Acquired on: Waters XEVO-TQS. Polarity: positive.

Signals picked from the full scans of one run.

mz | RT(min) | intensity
374.661 | 9.61 | 1.6e6
91.083 | 9.64 | 2.7e6
402.644 | 9.64 | 2.5e6
402.077 | 9.64 | 2.0e6
241.042 | 9.64 | 2.0e6
328.148 | 9.64 | 2.0e6
402.203 | 9.64 | 1.9e6
488.607 | 9.64 | 1.9e6
189.041 | 9.64 | 1.8e6
401.888 | 9.64 | 1.7e6
268.712 | 9.64 | 1.6e6
212.048 | 9.64 | 1.5e6
91.146 | 9.68 | 2.6e6
346.615 | 9.71 | 2.6e6
363.001 | 9.71 | 2.0e6
189.167 | 9.71 | 1.9e6
95.685 | 9.74 | 2.0e6
90.957 | 9.78 | 2.6e6
389.220 | 9.78 | 2.3e6
227.995 | 9.78 | 2.2e6
281.444 | 9.78 | 1.8e6
167.168 | 9.78 | 1.6e6
327.076 | 9.81 | 7.5e6
114.848 | 9.81 | 3.3e6
402.392 | 9.81 | 2.4e6
91.020 | 9.81 | 2.2e6
280.688 | 9.81 | 1.9e6
409.450 | 9.81 | 1.7e6
488.733 | 9.81 | 1.6e6
228.184 | 9.84 | 2.0e6
374.283 | 9.84 | 1.9e6
374.157 | 9.84 | 1.8e6
241.105 | 9.84 | 1.7e6
335.648 | 9.84 | 1.7e6
96.756 | 9.84 | 1.6e6
408.757 | 9.84 | 1.5e6
280.625 | 9.88 | 1.6e6
348.190 | 9.91 | 3.0e6
306.530 | 9.94 | 2.9e6
365.081 | 9.94 | 2.0e6
241.231 | 9.94 | 1.8e6
327.896 | 9.94 | 1.6e6
183.305 | 9.98 | 3.0e6
96.315 | 9.98 | 2.3e6
402.266 | 9.98 | 2.0e6
212.048 | 9.98 | 1.8e6
91.335 | 9.98 | 1.7e6
326.950 | 10.01 | 6.3e6
114.407 | 10.01 | 2.8e6
335.207 | 10.01 | 2.2e6
335.081 | 10.01 | 2.0e6
374.598 | 10.01 | 1.8e6
328.211 | 10.01 | 1.7e6
460.940 | 10.01 | 1.7e6
488.670 | 10.04 | 3.2e6
347.938 | 10.04 | 2.0e6
114.533 | 10.04 | 1.8e6
95.622 | 10.04 | 1.6e6
240.853 | 10.04 | 1.6e6
326.761 | 10.08 | 6.8e6
327.644 | 10.08 | 3.6e6
408.820 | 10.08 | 2.2e6
327.833 | 10.08 | 2.0e6
363.506 | 10.08 | 1.8e6
227.995 | 10.08 | 1.7e6
402.644 | 10.08 | 1.7e6
114.470 | 10.08 | 1.6e6
241.420 | 10.08 | 1.5e6
306.656 | 10.11 | 2.1e6
241.168 | 10.11 | 2.1e6
83.077 | 10.11 | 2.1e6
488.544 | 10.14 | 2.6e6
240.790 | 10.14 | 2.2e6
374.409 | 10.14 | 1.5e6
96.378 | 10.14 | 1.2e6
409.261 | 10.18 | 2.1e6
241.042 | 10.18 | 1.9e6
241.357 | 10.18 | 1.8e6
348.569 | 10.21 | 2.0e6
327.959 | 10.21 | 2.0e6
281.381 | 10.21 | 1.9e6
409.450 | 10.21 | 1.7e6
327.770 | 10.21 | 1.7e6
90.642 | 10.21 | 1.6e6
461.066 | 10.21 | 1.4e6
460.688 | 10.24 | 3.1e6
402.329 | 10.24 | 2.1e6
409.072 | 10.24 | 2.0e6
409.387 | 10.24 | 1.9e6
408.883 | 10.24 | 1.8e6
388.905 | 10.24 | 1.6e6
346.741 | 10.24 | 1.4e6
95.811 | 10.28 | 2.3e6
328.148 | 10.28 | 1.9e6
303.630 | 10.28 | 1.8e6
348.442 | 10.31 | 2.1e6
97.072 | 10.31 | 1.8e6
141.261 | 10.31 | 1.5e6
409.513 | 10.31 | 1.4e6
348.379 | 10.35 | 2.5e6
389.283 | 10.35 | 2.0e6
335.333 | 10.38 | 2.2e6
335.585 | 10.38 | 2.0e6
212.426 | 10.38 | 1.7e6
228.373 | 10.38 | 1.7e6
488.229 | 10.41 | 2.5e6
374.220 | 10.41 | 2.0e6
374.472 | 10.41 | 1.8e6
211.985 | 10.41 | 1.6e6
348.001 | 10.45 | 2.2e6
374.031 | 10.45 | 2.1e6
90.705 | 10.45 | 1.6e6
83.140 | 10.45 | 1.5e6
96.946 | 10.48 | 2.1e6
461.003 | 10.48 | 1.9e6
328.274 | 10.48 | 1.9e6
408.820 | 10.48 | 1.6e6
90.768 | 10.51 | 2.0e6
488.418 | 10.51 | 1.9e6
374.661 | 10.51 | 1.7e6
97.135 | 10.51 | 1.7e6
280.814 | 10.51 | 1.5e6
363.317 | 10.51 | 1.5e6
408.883 | 10.55 | 1.7e6
402.455 | 10.55 | 1.6e6
389.409 | 10.55 | 1.4e6
408.946 | 10.55 | 1.4e6
363.064 | 10.58 | 1.9e6
317.118 | 10.58 | 1.4e6
97.009 | 10.61 | 1.9e6
328.400 | 10.61 | 1.7e6
327.959 | 10.65 | 1.7e6
373.968 | 10.68 | 1.9e6
303.630 | 10.68 | 1.6e6
280.940 | 10.68 | 1.6e6
365.018 | 10.68 | 1.4e6
457.789 | 10.71 | 2.8e6
345.795 | 10.71 | 1.4e6
240.853 | 10.71 | 1.3e6
279.238 | 10.71 | 1.3e6
374.472 | 10.75 | 1.9e6
94.739 | 10.75 | 1.8e6
374.346 | 10.75 | 1.8e6
228.310 | 10.75 | 1.7e6
97.261 | 10.75 | 1.4e6
389.472 | 10.75 | 1.3e6
320.143 | 10.75 | 1.2e6
227.869 | 10.78 | 1.6e6
124.367 | 10.78 | 1.5e6
227.743 | 10.78 | 1.5e6
227.995 | 10.78 | 1.3e6
363.254 | 10.81 | 1.3e6
316.992 | 10.81 | 1.2e6
374.535 | 10.81 | 1.2e6
328.337 | 10.85 | 2.8e6
409.198 | 10.85 | 2.2e6
114.533 | 10.85 | 2.1e6
124.682 | 10.85 | 1.8e6
278.860 | 10.85 | 1.4e6
140.946 | 10.85 | 1.3e6
327.770 | 10.85 | 1.3e6
335.207 | 10.88 | 1.9e6
240.790 | 10.88 | 1.9e6
228.247 | 10.88 | 1.5e6
228.373 | 10.88 | 1.4e6
124.052 | 10.91 | 2.0e6
167.042 | 10.91 | 1.7e6
212.426 | 10.91 | 1.4e6
114.470 | 10.95 | 1.7e6
123.863 | 10.95 | 1.6e6
408.883 | 10.95 | 1.5e6
328.085 | 10.95 | 1.5e6
409.009 | 10.95 | 1.4e6
278.923 | 10.95 | 1.3e6
364.829 | 10.95 | 1.0e6
96.819 | 10.98 | 1.6e6
212.237 | 10.98 | 1.4e6
500.140 | 10.98 | 1.1e6
97.135 | 11.01 | 2.0e6
170.950 | 11.01 | 1.9e6
227.932 | 11.01 | 1.9e6
166.790 | 11.01 | 1.8e6
131.490 | 11.01 | 1.7e6
95.180 | 11.01 | 1.7e6
95.307 | 11.01 | 1.4e6
212.111 | 11.01 | 1.4e6
306.656 | 11.01 | 1.3e6
317.181 | 11.01 | 1.2e6
96.883 | 11.05 | 1.8e6
83.140 | 11.05 | 1.7e6
279.112 | 11.05 | 1.2e6
167.105 | 11.08 | 1.6e6
281.129 | 11.08 | 1.4e6
95.244 | 11.08 | 1.4e6
347.812 | 11.08 | 1.3e6
83.014 | 11.08 | 1.2e6
115.164 | 11.11 | 3.1e6
113.588 | 11.11 | 2.4e6
96.756 | 11.11 | 1.3e6
241.420 | 11.11 | 1.2e6
114.785 | 11.15 | 2.9e6
124.304 | 11.15 | 1.6e6
461.066 | 11.15 | 1.4e6
212.048 | 11.15 | 1.2e6
182.485 | 11.18 | 2.7e6
182.422 | 11.18 | 2.0e6
460.121 | 11.18 | 1.8e6
124.241 | 11.21 | 1.7e6
409.072 | 11.21 | 1.7e6
170.950 | 11.21 | 1.4e6
171.265 | 11.21 | 1.3e6
167.357 | 11.21 | 1.3e6
91.272 | 11.21 | 1.3e6
115.290 | 11.25 | 2.9e6
96.000 | 11.25 | 2.6e6
166.727 | 11.25 | 1.9e6
317.370 | 11.25 | 1.7e6
279.238 | 11.25 | 1.6e6
402.455 | 11.25 | 1.2e6
232.785 | 11.25 | 1.0e6
97.009 | 11.28 | 1.8e6
409.324 | 11.28 | 1.3e6
374.346 | 11.28 | 1.3e6
227.680 | 11.28 | 1.1e6
374.094 | 11.28 | 9.7e5
114.722 | 11.31 | 2.4e6
316.929 | 11.31 | 1.1e6
95.811 | 11.35 | 2.7e6
328.274 | 11.35 | 1.6e6
227.932 | 11.35 | 1.5e6
212.174 | 11.35 | 1.5e6
373.905 | 11.35 | 1.3e6
409.513 | 11.35 | 1.1e6
164.142 | 11.38 | 1.5e6
182.801 | 11.41 | 3.9e6
328.148 | 11.41 | 1.5e6
172.778 | 11.41 | 1.5e6
166.853 | 11.41 | 1.5e6
172.841 | 11.41 | 1.3e6
348.632 | 11.41 | 1.2e6
163.701 | 11.41 | 1.1e6
364.955 | 11.45 | 1.4e6
347.812 | 11.45 | 1.4e6
137.857 | 11.45 | 1.2e6
408.946 | 11.45 | 1.1e6
142.963 | 11.45 | 1.0e6
241.168 | 11.45 | 9.5e5
115.100 | 11.48 | 3.0e6
114.659 | 11.48 | 2.7e6
141.639 | 11.48 | 1.5e6
166.916 | 11.48 | 1.5e6
83.077 | 11.48 | 1.4e6
164.016 | 11.48 | 1.3e6
212.111 | 11.48 | 1.3e6
278.608 | 11.48 | 1.3e6
170.761 | 11.48 | 1.2e6
143.089 | 11.48 | 1.2e6
141.135 | 11.48 | 9.3e5
460.877 | 11.51 | 1.5e6
173.030 | 11.51 | 1.4e6
172.715 | 11.51 | 1.3e6
327.644 | 11.51 | 1.3e6
327.959 | 11.51 | 1.2e6
317.118 | 11.51 | 1.2e6
137.794 | 11.51 | 9.7e5
281.255 | 11.51 | 9.6e5
183.053 | 11.55 | 3.9e6
182.927 | 11.55 | 3.7e6
182.675 | 11.55 | 3.1e6
164.079 | 11.55 | 1.6e6
124.115 | 11.55 | 1.6e6
115.416 | 11.55 | 1.3e6
96.819 | 11.55 | 1.2e6
114.596 | 11.58 | 2.8e6
115.353 | 11.58 | 2.3e6
150.275 | 11.58 | 1.4e6
171.328 | 11.58 | 1.2e6
96.883 | 11.58 | 1.2e6
149.897 | 11.58 | 1.1e6
172.589 | 11.58 | 9.7e5
170.824 | 11.62 | 1.5e6
316.803 | 11.62 | 1.3e6
173.156 | 11.62 | 1.3e6
365.207 | 11.65 | 1.1e6
154.624 | 11.65 | 1.0e6
347.875 | 11.65 | 1.0e6
114.911 | 11.68 | 3.4e6
278.797 | 11.68 | 1.4e6
348.442 | 11.68 | 1.3e6
365.270 | 11.68 | 1.2e6
150.086 | 11.68 | 1.1e6
115.227 | 11.72 | 3.2e6
167.105 | 11.72 | 1.6e6
240.727 | 11.72 | 1.6e6
185.007 | 11.72 | 1.1e6
171.202 | 11.75 | 1.5e6
125.249 | 11.75 | 1.5e6
164.269 | 11.75 | 1.4e6
142.080 | 11.75 | 1.4e6
171.076 | 11.75 | 1.3e6
327.770 | 11.75 | 1.3e6
212.300 | 11.75 | 1.1e6
144.728 | 11.75 | 9.9e5
345.858 | 11.75 | 9.9e5
194.147 | 11.75 | 8.4e5
183.179 | 11.78 | 3.8e6
183.242 | 11.78 | 3.5e6
182.611 | 11.78 | 3.3e6
182.548 | 11.78 | 2.8e6
141.954 | 11.78 | 1.8e6
171.013 | 11.78 | 1.8e6
316.929 | 11.78 | 1.6e6
228.436 | 11.78 | 1.6e6
166.727 | 11.78 | 1.4e6
163.764 | 11.78 | 1.4e6
346.111 | 11.78 | 1.3e6
154.876 | 11.78 | 1.2e6
141.450 | 11.78 | 1.2e6
137.605 | 11.78 | 1.0e6
278.671 | 11.78 | 8.3e5
137.668 | 11.82 | 1.2e6
166.601 | 11.82 | 1.1e6
278.734 | 11.82 | 1.1e6
137.983 | 11.82 | 9.2e5
95.622 | 11.85 | 1.9e6
279.112 | 11.85 | 1.5e6
155.065 | 11.85 | 1.4e6
409.009 | 11.85 | 1.2e6
328.148 | 11.85 | 1.0e6
193.957 | 11.85 | 9.9e5
154.687 | 11.85 | 9.9e5
182.990 | 11.88 | 4.5e6
182.864 | 11.88 | 4.4e6
409.198 | 11.88 | 1.4e6
141.009 | 11.88 | 1.1e6
227.680 | 11.88 | 9.7e5
306.025 | 11.88 | 8.8e5
170.950 | 11.92 | 1.3e6
91.020 | 11.92 | 1.1e6
364.829 | 11.92 | 1.1e6
189.104 | 11.92 | 1.0e6
141.513 | 11.92 | 9.7e5
334.955 | 11.92 | 7.5e5
183.116 | 11.95 | 4.0e6
124.934 | 11.95 | 1.6e6
163.890 | 11.95 | 1.3e6
152.103 | 11.95 | 1.2e6
244.887 | 11.95 | 1.2e6
346.426 | 11.95 | 1.1e6
141.891 | 11.98 | 1.2e6
149.834 | 11.98 | 1.2e6
150.275 | 11.98 | 9.6e5
95.559 | 12.02 | 1.7e6
409.324 | 12.02 | 1.6e6
141.576 | 12.02 | 8.9e5
186.015 | 12.05 | 1.2e6
154.813 | 12.05 | 1.1e6
163.638 | 12.05 | 1.1e6
164.332 | 12.05 | 1.1e6
348.127 | 12.05 | 1.0e6
138.235 | 12.05 | 9.9e5
364.766 | 12.05 | 9.6e5
138.172 | 12.05 | 9.5e5
195.155 | 12.05 | 7.1e5
183.431 | 12.08 | 1.8e6
164.395 | 12.08 | 1.5e6
163.701 | 12.08 | 1.4e6
138.046 | 12.08 | 1.2e6
186.078 | 12.08 | 1.0e6
185.007 | 12.08 | 1.0e6
113.525 | 12.08 | 1.0e6
346.552 | 12.12 | 1.5e6
138.109 | 12.12 | 1.3e6
167.231 | 12.12 | 1.2e6
142.269 | 12.12 | 1.1e6
125.312 | 12.15 | 1.2e6
137.983 | 12.15 | 1.1e6
173.282 | 12.15 | 1.1e6
244.635 | 12.15 | 1.1e6
199.126 | 12.15 | 8.9e5
171.454 | 12.15 | 8.7e5
268.586 | 12.15 | 7.7e5
185.700 | 12.15 | 7.6e5
316.929 | 12.18 | 1.5e6
316.740 | 12.18 | 1.3e6
142.080 | 12.18 | 1.1e6
172.589 | 12.18 | 1.1e6
186.204 | 12.18 | 9.4e5
245.202 | 12.18 | 8.0e5
154.624 | 12.18 | 7.7e5
318.001 | 12.18 | 7.4e5
137.857 | 12.22 | 1.2e6
279.427 | 12.22 | 1.1e6
125.060 | 12.22 | 1.1e6
169.185 | 12.22 | 8.2e5
150.086 | 12.25 | 1.3e6
172.904 | 12.25 | 1.3e6
173.219 | 12.25 | 1.1e6
199.315 | 12.25 | 9.5e5
325.375 | 12.25 | 8.1e5
